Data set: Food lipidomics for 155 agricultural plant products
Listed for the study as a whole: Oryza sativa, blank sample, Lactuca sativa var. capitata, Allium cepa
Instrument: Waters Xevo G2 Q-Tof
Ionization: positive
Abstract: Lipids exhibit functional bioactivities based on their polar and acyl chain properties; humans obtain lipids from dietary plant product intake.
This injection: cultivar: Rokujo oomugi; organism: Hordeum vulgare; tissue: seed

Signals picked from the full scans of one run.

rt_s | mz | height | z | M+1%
722 | 237.174 | 7.7e2 | - | -
723 | 171.129 | 1.1e3 | - | -
723 | 193.144 | 1.3e3 | - | -
723 | 393.290 | 6.0e2 | - | -
724 | 227.128 | 1.2e3 | - | -
724 | 449.332 | 1.1e3 | - | -
724 | 229.139 | 7.6e2 | - | -
724 | 117.090 | 1.0e3 | - | -
724 | 195.121 | 8.2e2 | - | -
725 | 428.379 | 7.9e2 | - | -
725 | 477.360 | 7.0e2 | - | -
725 | 293.177 | 6.8e2 | - | -
725 | 225.118 | 6.7e2 | - | -
725 | 211.098 | 6.6e2 | - | -
725 | 213.152 | 6.4e2 | - | -
725 | 280.161 | 7.9e2 | - | -
725 | 129.106 | 7.6e2 | - | -
725 | 155.106 | 6.4e2 | - | -
726 | 872.765 | 5.8e2 | - | -
726 | 517.288 | 7.3e2 | - | -
726 | 167.106 | 7.3e2 | - | -
726 | 190.958 | 1.5e3 | - | -
726 | 169.087 | 1.1e3 | - | -
726 | 171.100 | 6.8e2 | - | -
726 | 444.413 | 6.2e2 | - | -
726 | 211.133 | 8.7e2 | - | -
726 | 141.088 | 7.0e2 | - | -
726 | 450.337 | 6.7e2 | - | -
727 | 139.047 | 7.9e2 | - | -
727 | 279.147 | 7.5e2 | - | -
728 | 874.775 | 6.1e2 | - | -
728 | 209.117 | 6.1e2 | - | -
728 | 149.934 | 1.7e3 | - | -
728 | 205.083 | 5.8e2 | - | -
729 | 309.228 | 1.0e3 | - | -
729 | 267.150 | 6.2e2 | - | -
729 | 239.132 | 6.8e2 | - | -
730 | 213.149 | 1.1e3 | - | -
730 | 237.150 | 7.2e2 | - | -
730 | 413.263 | 7.1e2 | - | -
730 | 156.114 | 6.0e2 | - | -
730 | 279.161 | 2.0e3 | - | -
730 | 188.958 | 1.6e3 | - | -
730 | 207.160 | 7.6e2 | - | -
730 | 444.397 | 7.5e2 | - | -
731 | 338.343 | 6.5e2 | - | -
731 | 436.347 | 8.6e2 | - | -
731 | 195.132 | 1.0e3 | - | -
731 | 237.167 | 7.9e2 | - | -
731 | 185.114 | 5.9e2 | - | -
732 | 102.092 | 6.7e2 | - | -
732 | 190.960 | 1.4e3 | - | -
732 | 171.150 | 1.2e3 | - | -
732 | 255.157 | 8.1e2 | - | -
732 | 477.367 | 6.5e2 | - | -
732 | 213.119 | 5.8e2 | - | -
732 | 193.147 | 1.3e3 | - | -
732 | 371.316 | 9.8e2 | - | -
732 | 197.120 | 6.8e2 | - | -
732 | 125.933 | 6.1e2 | - | -
732 | 421.322 | 7.9e2 | - | -
732 | 444.413 | 7.4e2 | - | -
732 | 185.119 | 7.2e2 | - | -
733 | 229.198 | 9.1e2 | - | -
733 | 199.169 | 1.3e3 | - | -
733 | 171.101 | 7.2e2 | - | -
733 | 169.091 | 6.0e2 | - | -
734 | 193.143 | 9.8e2 | - | -
734 | 441.297 | 7.4e2 | - | -
734 | 309.230 | 9.6e2 | - | -
734 | 450.334 | 6.5e2 | - | -
735 | 156.112 | 1.0e3 | - | -
735 | 115.077 | 6.6e2 | - | -
735 | 195.130 | 6.5e2 | - | -
735 | 371.310 | 9.6e2 | - | -
736 | 201.108 | 8.3e2 | - | -
736 | 123.935 | 6.0e2 | - | -
736 | 279.159 | 2.0e3 | - | -
736 | 427.374 | 2.0e3 | - | -
736 | 399.345 | 1.5e3 | - | -
736 | 151.098 | 1.3e3 | - | -
736 | 251.186 | 1.9e3 | - | -
736 | 444.402 | 8.4e2 | - | -
736 | 225.114 | 7.1e2 | - | -
736 | 139.046 | 6.1e2 | - | -
736 | 517.297 | 6.0e2 | - | -
737 | 393.292 | 5.9e2 | - | -
737 | 171.150 | 9.5e2 | - | -
737 | 195.124 | 8.7e2 | - | -
737 | 188.959 | 1.7e3 | - | -
737 | 413.267 | 7.0e2 | - | -
737 | 267.156 | 6.8e2 | - | -
737 | 163.135 | 6.1e2 | - | -
737 | 125.107 | 5.8e2 | - | -
738 | 205.087 | 7.3e2 | - | -
738 | 153.090 | 6.2e2 | - | -
738 | 225.118 | 6.1e2 | - | -
738 | 199.167 | 5.8e2 | - | -
738 | 239.162 | 6.1e2 | - | -
739 | 190.957 | 1.5e3 | - | -
739 | 1069.983 | 5.8e2 | - | -
739 | 123.081 | 5.9e2 | - | -
739 | 183.103 | 1.3e3 | - | -
739 | 151.100 | 9.7e2 | - | -
739 | 101.061 | 7.0e2 | - | -
739 | 157.086 | 6.9e2 | - | -
740 | 251.187 | 1.9e3 | - | -
740 | 371.313 | 1.4e3 | - | -
740 | 199.172 | 6.8e2 | - | -
740 | 413.274 | 6.3e2 | - | -
740 | 309.228 | 1.0e3 | - | -
740 | 151.095 | 9.5e2 | - | -
740 | 171.139 | 7.8e2 | - | -
742 | 151.103 | 7.5e2 | - | -
742 | 309.233 | 6.3e2 | - | -
742 | 338.341 | 6.0e2 | - | -
742 | 207.162 | 7.6e2 | - | -
742 | 444.415 | 7.4e2 | - | -
742 | 229.140 | 7.3e2 | - | -
742 | 193.145 | 1.1e3 | - | -
742 | 436.347 | 6.7e2 | - | -
742 | 205.090 | 7.5e2 | - | -
742 | 449.354 | 6.6e2 | - | -
743 | 445.396 | 9.2e2 | - | -
743 | 128.110 | 6.4e2 | - | -
743 | 227.130 | 1.1e3 | - | -
743 | 237.169 | 1.1e3 | - | -
743 | 211.132 | 8.4e2 | - | -
744 | 195.127 | 1.0e3 | - | -
744 | 393.293 | 6.5e2 | - | -
744 | 413.265 | 8.3e2 | - | -
744 | 371.320 | 7.9e2 | - | -
744 | 237.175 | 6.8e2 | - | -
744 | 449.338 | 8.4e2 | - | -
744 | 211.098 | 6.1e2 | - | -
745 | 169.087 | 9.7e2 | - | -
745 | 171.149 | 1.5e3 | - | -
745 | 183.103 | 9.0e2 | - | -
745 | 444.406 | 7.9e2 | - | -
745 | 114.092 | 6.5e2 | - | -
745 | 288.178 | 6.8e2 | - | -
745 | 269.177 | 6.4e2 | - | -
746 | 188.952 | 7.8e2 | - | -
746 | 163.133 | 6.7e2 | - | -
746 | 251.186 | 1.8e3 | - | -
746 | 428.386 | 5.8e2 | - | -
746 | 151.096 | 7.8e2 | - | -
746 | 211.136 | 8.7e2 | - | -
747 | 193.147 | 1.2e3 | - | -
747 | 213.114 | 5.7e2 | - | -
747 | 429.247 | 5.7e2 | - | -
747 | 413.274 | 1.3e3 | - | -
747 | 102.092 | 8.5e2 | - | -
747 | 227.166 | 6.7e2 | - | -
747 | 171.134 | 8.2e2 | - | -
748 | 185.119 | 6.6e2 | - | -
748 | 449.343 | 9.3e2 | - | -
748 | 898.777 | 6.3e2 | - | -
748 | 195.127 | 8.4e2 | - | -
748 | 399.350 | 1.7e3 | - | -
748 | 227.132 | 1.7e3 | - | -
748 | 164.959 | 7.6e2 | - | -
749 | 255.161 | 6.5e2 | - | -
749 | 103.113 | 1.4e3 | - | -
749 | 399.343 | 9.6e2 | - | -
749 | 183.108 | 7.4e2 | - | -
749 | 872.764 | 6.8e2 | - | -
749 | 328.261 | 6.7e2 | - | -
750 | 413.266 | 1.1e3 | - | -
750 | 444.406 | 9.2e2 | - | -
750 | 167.037 | 6.6e2 | - | -
750 | 371.318 | 1.0e3 | - | -
750 | 155.108 | 7.6e2 | - | -
750 | 167.105 | 6.6e2 | - | -
750 | 420.320 | 1.8e3 | 1 | 20
750 | 193.146 | 1.0e3 | - | -
750 | 151.096 | 8.6e2 | - | -
750 | 157.086 | 8.3e2 | - | -
750 | 130.160 | 7.1e2 | - | -
751 | 141.093 | 6.4e2 | - | -
751 | 183.098 | 5.9e2 | - | -
751 | 244.155 | 7.9e2 | - | -
751 | 190.959 | 1.5e3 | - | -
751 | 151.099 | 9.9e2 | - | -
751 | 169.083 | 7.7e2 | - | -
752 | 211.134 | 1.1e3 | - | -
752 | 217.107 | 8.0e2 | - | -
752 | 485.422 | 8.4e2 | - | -
752 | 102.091 | 6.2e2 | - | -
752 | 293.182 | 5.8e2 | - | -
752 | 139.046 | 6.6e2 | - | -
752 | 428.378 | 5.8e2 | - | -
753 | 193.147 | 1.3e3 | - | -
754 | 171.105 | 1.0e3 | - | -
754 | 195.128 | 8.3e2 | - | -
754 | 188.963 | 1.0e3 | - | -
754 | 429.240 | 7.1e2 | - | -
754 | 128.110 | 7.0e2 | - | -
754 | 211.129 | 6.8e2 | - | -
754 | 139.049 | 6.3e2 | - | -
